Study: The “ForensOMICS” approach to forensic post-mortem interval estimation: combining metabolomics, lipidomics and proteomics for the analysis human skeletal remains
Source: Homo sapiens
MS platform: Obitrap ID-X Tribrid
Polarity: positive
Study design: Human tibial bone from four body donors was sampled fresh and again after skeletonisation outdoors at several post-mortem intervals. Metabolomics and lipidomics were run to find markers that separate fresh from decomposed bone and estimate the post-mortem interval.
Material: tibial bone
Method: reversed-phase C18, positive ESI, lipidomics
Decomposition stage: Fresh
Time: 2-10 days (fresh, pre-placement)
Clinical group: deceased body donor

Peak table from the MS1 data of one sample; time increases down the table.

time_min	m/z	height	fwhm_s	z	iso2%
9.22	885.716	1.5e6	23	-	-
9.22	864.728	1.2e6	18	-	-
9.22	943.726	1.1e6	13	-	-
9.22	787.642	9.8e5	11	1	-
9.22	995.829	9.1e5	10	-	-
9.22	773.626	8.8e5	12	-	-
9.22	891.748	7.3e5	20	-	-
9.22	727.641	6.4e5	3	-	-
9.22	656.582	5.5e5	6	-	-
9.22	1008.800	4.8e5	5	-	-
9.22	533.718	4.0e5	5	-	-
9.23	628.551	1.6e6	6	1	-
9.23	845.718	1.4e6	17	-	-
9.23	957.791	8.3e5	4	-	-
9.23	863.716	7.0e5	15	-	-
9.24	996.802	5.9e5	12	-	-
9.24	984.797	5.2e5	9	-	-
9.25	664.587	1.1e6	7	1	-
9.25	728.601	4.6e5	3	-	-
9.27	802.655	2.0e6	4	1	-
9.28	754.618	2.4e6	4	1	-
9.28	862.712	1.3e6	15	-	-
9.28	578.586	9.9e5	4	1	-
9.28	1023.826	4.0e5	4	-	-
9.30	969.737	7.8e5	12	-	-
9.30	577.744	4.1e5	6	-	-
9.31	576.571	1.5e6	5	1	-
9.31	872.741	1.5e6	17	-	-
9.31	923.637	5.0e5	2	-	-
9.31	973.787	2.4e6	28	-	-
9.31	889.738	5.1e5	21	-	-
9.32	1136.802	7.8e5	3	-	-
9.32	668.595	5.6e5	4	-	-
9.32	800.559	5.5e5	5	-	-
9.32	658.476	4.3e5	11	-	-
9.33	942.738	2.1e6	13	-	-
9.33	890.745	1.1e6	21	-	-
9.33	708.512	6.0e5	29	-	-
9.33	1003.836	4.0e5	11	-	-
9.34	832.633	4.6e5	7	-	-
9.35	856.703	9.8e5	13	1	-
9.35	491.374	4.2e5	23	-	-
9.36	621.601	1.8e6	5	1	-
9.37	602.587	1.1e6	5	1	-
9.37	682.597	5.5e5	7	-	-
9.39	783.689	1.2e6	14	-	-
9.39	884.734	8.1e5	10	-	-
9.39	1018.826	4.3e5	14	-	-
9.39	756.633	9.2e5	4	1	-
9.39	985.767	7.5e5	8	-	-
9.39	1035.862	5.1e5	14	-	-
9.40	971.771	1.4e6	23	-	-
9.40	770.550	1.2e6	14	-	-
9.40	1007.829	1.1e6	18	-	-
9.40	888.731	1.0e6	18	-	-
9.40	951.721	6.8e5	23	-	-
9.40	816.638	6.1e5	9	-	-
9.40	705.012	5.1e5	10	-	-
9.40	467.374	5.0e5	9	-	-
9.40	880.615	4.8e5	12	-	-
9.40	793.064	4.2e5	19	-	-
9.41	849.699	1.7e6	6	-	-
9.41	549.416	1.6e6	7	-	-
9.41	1009.845	1.1e6	16	-	-
9.41	829.652	8.5e5	11	-	-
9.41	1140.818	7.6e5	8	-	-
9.41	788.647	7.2e5	5	-	-
9.41	860.665	7.2e5	4	-	-
9.41	422.385	5.6e5	8	-	-
9.41	820.601	5.2e5	6	-	-
9.41	865.595	5.1e5	29	-	-
9.41	563.403	4.5e5	7	-	-
9.41	497.425	4.1e5	5	-	-
9.43	929.758	1.7e6	5	-	-
9.43	771.610	1.7e6	10	-	-
9.43	772.614	1.5e6	10	-	-
9.43	777.543	1.4e6	11	-	-
9.43	579.928	1.1e6	3	-	-
9.43	1096.792	6.8e5	6	-	-
9.43	624.455	6.4e5	29	-	-
9.43	651.456	5.5e5	3	-	-
9.43	708.613	4.5e5	4	-	-
9.44	926.743	1.9e6	15	-	-
9.44	855.667	1.2e6	11	1	-
9.44	880.113	9.3e5	11	-	-
9.44	775.644	9.2e5	5	-	-
9.44	986.767	8.5e5	15	-	-
9.44	774.668	8.2e5	7	-	-
9.44	959.752	5.6e5	15	-	-
9.44	563.068	5.3e5	15	-	-
9.44	526.395	5.3e5	18	-	-
9.44	548.728	5.2e5	9	-	-
9.44	828.719	5.1e5	8	-	-
9.44	727.025	4.5e5	36	-	-
9.44	814.661	4.4e5	10	-	-
9.44	856.750	4.3e5	8	-	-
9.45	553.725	4.4e5	6	-	-
9.46	883.698	2.4e6	16	1	-
9.46	1034.857	5.5e5	32	-	-
9.46	823.641	4.8e5	4	-	-
9.47	577.744	4.7e5	17	-	-
9.49	654.567	1.5e6	6	1	-
9.49	773.665	1.3e6	10	-	-
9.49	797.625	1.2e6	11	1	-
9.49	682.596	5.2e5	5	-	-
9.50	836.694	2.1e6	5	1	-
9.50	832.240	8.4e5	5	-	-
9.50	844.085	7.5e5	7	-	-
9.50	833.241	7.4e5	4	-	-
9.50	592.420	6.3e5	7	-	-
9.50	813.694	5.9e5	5	-	-
9.50	408.332	4.3e5	15	-	-
9.50	395.357	4.1e5	7	-	-
9.50	787.643	9.2e5	11	-	-
9.50	913.789	8.5e5	10	-	-
9.50	493.389	8.4e5	11	-	-
9.50	866.097	6.4e5	11	-	-
9.50	791.666	5.7e5	11	-	-
9.50	822.574	5.5e5	6	-	-
9.50	483.376	5.5e5	8	-	-
9.50	510.400	4.4e5	9	-	-
9.50	421.353	4.3e5	28	-	-
9.50	622.104	4.3e5	12	-	-
9.51	967.834	1.6e6	15	1	-
9.51	1006.826	1.3e6	23	-	-
9.51	813.658	8.4e5	9	-	-
9.51	864.758	7.1e5	8	-	-
9.51	941.820	5.7e5	10	-	-
9.52	839.673	7.3e5	14	-	-
9.52	578.078	5.2e5	17	-	-
9.52	666.639	4.5e5	4	1	-
9.53	974.748	2.1e6	4	1	15
9.53	970.770	2.1e6	23	-	-
9.53	881.683	1.6e6	13	1	-
9.53	912.785	1.5e6	11	-	-
9.53	943.750	1.4e6	22	-	-
9.53	969.770	1.2e6	16	-	-
9.53	706.597	5.1e5	10	-	-
9.54	907.696	1.3e6	14	-	-
9.54	789.660	1.0e6	10	-	-
9.54	648.628	6.3e5	5	1	-
9.55	803.700	5.5e5	4	-	-
9.55	817.676	4.5e5	2	-	-
9.55	639.659	4.0e5	4	-	-
9.56	580.430	3.9e5	6	-	-
9.57	593.598	1.9e6	5	1	-
9.57	638.655	5.9e5	5	-	-
9.58	634.613	1.6e6	5	1	-
9.58	680.582	1.4e6	8	-	-
9.58	841.715	1.4e6	5	1	-
9.58	616.603	5.3e5	11	-	-
9.58	916.764	4.4e5	44	-	-
9.58	708.612	4.1e5	8	-	-
9.59	908.701	7.5e5	12	-	-
9.60	607.430	6.8e5	19	-	-
9.61	681.584	6.8e5	16	-	-
9.61	1016.810	4.9e5	13	-	-
9.61	621.770	4.3e5	12	-	-
9.62	608.597	1.3e6	4	1	-
9.62	712.509	8.7e5	3	-	-
9.62	1124.822	7.7e5	14	-	-
9.62	996.790	6.1e5	13	-	-
9.62	771.051	4.8e5	5	-	-
9.63	756.670	1.4e6	4	1	-
9.63	728.588	7.2e5	5	-	-
9.63	902.127	7.1e5	4	-	-
9.63	778.547	6.4e5	5	-	-
9.63	983.792	6.0e5	6	-	-
9.63	1184.844	5.5e5	18	1	-
9.63	887.609	5.2e5	4	-	-
9.63	590.587	5.0e5	2	-	-
9.63	1050.851	4.3e5	11	-	-
9.63	513.889	4.2e5	16	-	-
9.63	550.419	4.2e5	7	-	-
9.65	838.711	2.4e6	10	1	24
9.65	844.702	2.0e6	12	-	-
9.65	968.810	1.9e6	16	1	22
9.65	864.727	1.7e6	11	-	-
9.65	963.839	1.3e6	14	-	-
9.65	995.787	6.4e5	6	-	-
9.65	880.615	6.3e5	6	-	-
9.65	984.823	5.2e5	4	-	-
9.65	1003.834	4.9e5	20	-	-
9.65	1053.768	4.9e5	17	-	-
9.65	668.583	4.2e5	4	-	-
9.65	760.541	4.0e5	16	-	-
9.66	1018.863	1.6e6	5	1	-
9.66	982.784	5.0e5	8	-	-
9.66	1024.835	4.6e5	5	-	-
9.66	934.715	4.4e5	6	-	-
9.69	801.658	5.3e5	14	1	-
9.70	865.731	1.2e6	10	1	-
9.70	772.273	7.3e5	4	1	54
9.70	592.754	6.2e5	8	-	-
9.71	873.749	1.9e6	14	-	-
9.71	872.736	1.4e6	12	-	-
9.71	980.845	1.2e6	12	1	-
9.71	865.687	5.9e5	16	-	-
9.71	788.608	4.0e5	14	-	-
9.71	786.697	7.5e5	5	1	-
9.74	758.665	1.2e6	6	1	-
9.74	563.069	6.3e5	11	-	-
9.74	827.675	4.9e5	8	-	-
9.74	933.711	4.5e5	13	-	-
9.75	892.758	2.2e6	16	1	-
9.75	899.769	1.7e6	16	1	-
9.75	836.694	1.3e6	8	-	-
9.75	963.767	1.2e6	14	-	-
9.75	605.550	1.2e6	5	1	-
9.75	679.565	1.1e6	7	1	-
9.75	1000.816	1.1e6	23	-	-
9.75	804.671	9.3e5	6	1	-
9.76	964.778	2.1e6	13	1	-
9.76	696.592	1.9e6	4	1	-
9.76	845.708	1.1e6	13	-	-
9.76	994.825	7.8e5	10	1	-
9.76	990.789	7.5e5	14	-	-
9.76	1002.829	7.0e5	23	-	-
9.76	880.615	4.7e5	10	-	-
9.76	904.694	4.6e5	8	-	-
9.77	841.690	2.4e6	17	1	-
9.77	939.765	2.3e6	14	1	-
9.77	666.603	1.5e6	5	1	25
9.77	992.804	9.4e5	8	-	-
9.77	856.749	8.1e5	12	-	-
9.77	816.638	6.6e5	6	-	-
9.77	594.445	5.5e5	4	-	-
9.77	576.410	4.3e5	14	-	-
9.78	890.743	2.0e6	9	1	-
9.78	919.777	1.3e6	14	-	-
9.78	849.736	1.1e6	14	-	-
9.78	548.393	5.9e5	16	-	-
9.78	923.635	5.6e5	14	-	-
9.78	694.598	4.5e5	14	-	-
9.78	533.718	4.1e5	23	-	-
9.79	645.543	4.8e5	5	-	-
9.81	848.732	1.8e6	20	-	-
9.81	883.775	1.8e6	16	1	-
9.81	815.673	1.8e6	7	1	-
9.81	874.751	1.7e6	25	-	-
9.81	985.835	1.0e6	14	-	-
9.81	911.806	8.3e5	7	-	-
9.81	1001.819	8.1e5	22	-	-
9.81	831.667	6.2e5	9	-	-
9.81	863.672	5.8e5	10	-	-
9.81	916.793	5.7e5	13	-	-
9.81	837.657	5.4e5	7	-	-
9.81	993.809	4.8e5	7	-	-
9.81	895.781	4.6e5	13	-	-
9.81	760.643	4.4e5	6	-	-
9.81	857.758	4.1e5	7	-	-
9.82	829.716	2.1e6	6	-	-
9.82	918.774	2.0e6	13	-	-
9.82	1011.860	2.0e6	13	-	-
9.82	987.782	1.5e6	15	1	-
9.82	728.646	5.1e5	6	-	-
9.82	944.794	4.7e5	14	-	-
9.82	813.698	1.2e6	7	1	-
9.82	916.758	9.7e5	11	1	-
9.82	942.737	8.2e5	6	1	-
9.83	663.571	4.6e5	6	-	-
9.83	550.419	4.4e5	12	-	-
9.85	727.642	2.2e6	6	-	-
9.85	684.612	2.0e6	5	1	-
9.85	857.683	1.8e6	13	-	-
9.85	369.352	1.3e6	12	1	-
9.85	578.078	5.4e5	13	-	-
9.86	1036.873	1.3e6	14	-	-
9.86	910.750	7.5e5	6	-	-
9.86	693.686	7.3e5	4	-	-
9.86	548.727	4.3e5	15	-	-
9.88	670.611	1.4e6	4	1	-
9.89	1037.877	1.3e6	12	1	-
9.89	906.258	7.0e5	4	1	87
9.89	1012.864	6.7e5	12	-	-
9.89	694.690	4.2e5	4	-	-
9.90	954.774	1.6e6	15	-	-
9.90	711.633	4.9e5	7	-	-
9.91	965.825	4.2e5	8	-	-
9.92	683.601	1.5e6	8	-	-
9.92	644.595	9.6e5	4	1	-
9.93	607.621	1.7e6	4	1	-
9.93	866.772	8.7e5	11	-	-
9.93	860.662	4.9e5	20	-	-
9.93	682.998	4.6e5	3	-	-
9.93	674.644	4.4e5	4	-	-
9.95	910.717	1.8e6	13	-	-
9.95	830.718	1.2e6	5	-	-
9.95	793.065	5.7e5	7	-	-
9.96	868.708	1.0e6	23	-	-
9.96	1013.798	8.0e5	13	1	-
9.96	866.097	4.5e5	11	-	-
9.96	925.691	4.1e5	11	-	-
9.97	768.671	1.2e6	6	1	-
9.97	710.626	8.1e5	16	-	-
10.00	912.732	1.9e6	12	1	-
10.00	996.868	1.1e6	16	-	-
10.00	660.985	4.0e5	5	-	-
10.01	873.748	1.1e6	7	-	-
10.01	964.821	7.3e5	10	-	-
10.01	823.720	7.2e5	11	-	-
10.01	545.456	4.4e5	15	-	-
10.01	901.772	4.4e5	21	-	-
10.02	563.403	4.1e5	27	-	-
10.02	534.052	5.9e5	2	-	-
10.02	491.374	4.5e5	10	-	-
10.02	702.501	4.0e5	27	-	-
10.02	592.420	4.0e5	8	-	-
10.02	1002.834	3.9e5	4	-	-
10.03	1021.882	2.3e6	16	-	-
10.03	892.787	1.8e6	8	-	-
10.03	867.703	1.8e6	19	-	-
10.03	782.686	1.2e6	7	1	-
10.03	840.725	7.1e5	7	-	-
10.03	788.608	5.9e5	10	-	-
10.03	945.783	4.4e5	11	-	-
10.04	728.588	4.9e5	9	-	-
10.04	725.607	4.0e5	4	-	-
10.05	971.787	2.4e6	16	-	-
10.05	844.740	1.0e6	7	1	-
10.07	935.728	1.5e6	12	-	-
10.07	870.758	7.1e5	5	-	-
10.07	997.804	1.7e6	14	1	32
10.07	868.753	5.5e5	16	-	-
10.08	734.629	2.1e6	9	1	-
10.08	650.644	1.1e6	5	1	-
10.08	696.593	7.3e5	7	1	-
10.09	724.624	4.0e5	4	-	-
10.10	879.611	9.0e5	6	-	-
10.10	541.450	4.0e5	23	-	-
10.11	736.642	8.9e5	12	1	-
10.11	690.495	8.2e5	4	-	-
10.11	572.433	6.7e5	6	-	-
10.11	762.659	6.2e5	8	-	-
10.11	839.673	5.8e5	12	-	-
10.11	876.660	5.8e5	4	-	-
10.11	824.695	5.3e5	7	-	-
10.11	846.291	5.1e5	4	-	-
10.11	510.400	4.3e5	10	-	-
10.12	660.485	1.6e6	7	-	-
10.12	867.748	1.6e6	12	-	-
10.12	836.087	1.4e6	25	1	-
10.12	760.645	9.9e5	6	1	-
10.12	936.732	8.9e5	11	-	-
10.12	658.475	8.0e5	5	-	-
10.12	727.025	7.5e5	9	-	-
10.12	689.524	6.4e5	6	-	-
10.12	847.292	5.1e5	3	1	-
10.12	1018.863	4.9e5	10	-	-
10.12	578.079	4.8e5	12	-	-
10.12	570.421	4.7e5	7	-	-
10.12	548.393	4.7e5	14	-	-
10.12	923.636	4.6e5	3	-	-
10.12	822.573	4.6e5	15	-	-
10.12	676.660	4.4e5	2	-	-
10.13	817.691	2.3e6	9	1	-
10.13	624.629	1.0e6	5	1	-
10.13	920.789	2.4e6	13	-	-
10.13	893.718	1.6e6	14	-	-
10.15	865.688	1.3e6	16	1	-
10.15	1022.886	8.9e5	4	-	-
10.15	819.696	6.7e5	4	-	-
10.15	980.802	5.5e5	15	-	-
10.15	668.655	5.3e5	5	-	-
10.15	949.723	5.2e5	8	-	-
10.15	847.730	4.6e5	5	-	-
10.15	1016.848	3.9e5	10	-	-
10.16	812.697	1.1e6	4	1	-
10.16	919.733	8.1e5	9	-	-
10.16	836.587	6.4e5	21	-	-
10.16	660.986	6.0e5	9	-	-
10.16	534.053	4.7e5	2	-	-
10.17	954.829	5.2e5	16	-	-
10.17	648.462	5.2e5	24	-	-
10.18	824.733	4.1e5	14	1	-
10.21	921.793	1.5e6	13	-	-
10.21	620.633	8.6e5	5	1	-
10.22	618.618	2.0e6	5	1	-
10.22	946.806	1.4e6	15	1	-
10.22	800.059	1.0e6	5	-	-
10.22	708.512	4.5e5	5	-	-
10.22	505.892	4.3e5	9	-	-
10.22	1014.832	3.9e5	7	-	-
10.23	850.748	2.3e6	10	1	-
10.23	918.771	2.0e6	10	1	-
10.23	891.702	1.1e6	14	-	-
10.23	878.777	9.3e5	3	-	-
10.23	533.718	5.4e5	5	-	-
10.23	980.277	5.1e5	6	-	-
10.23	982.276	4.5e5	3	1	-
10.23	786.660	4.2e5	5	-	-
10.23	697.617	5.0e5	6	-	-
10.25	981.278	4.7e5	5	-	-
10.26	722.629	1.2e6	8	1	-
10.26	696.613	1.2e6	7	-	-
10.26	842.732	4.6e5	9	-	-
10.27	926.798	1.1e6	9	1	-
10.27	647.459	9.3e5	29	-	-
10.27	966.794	9.2e5	9	-	-
10.27	859.699	8.8e5	8	-	-
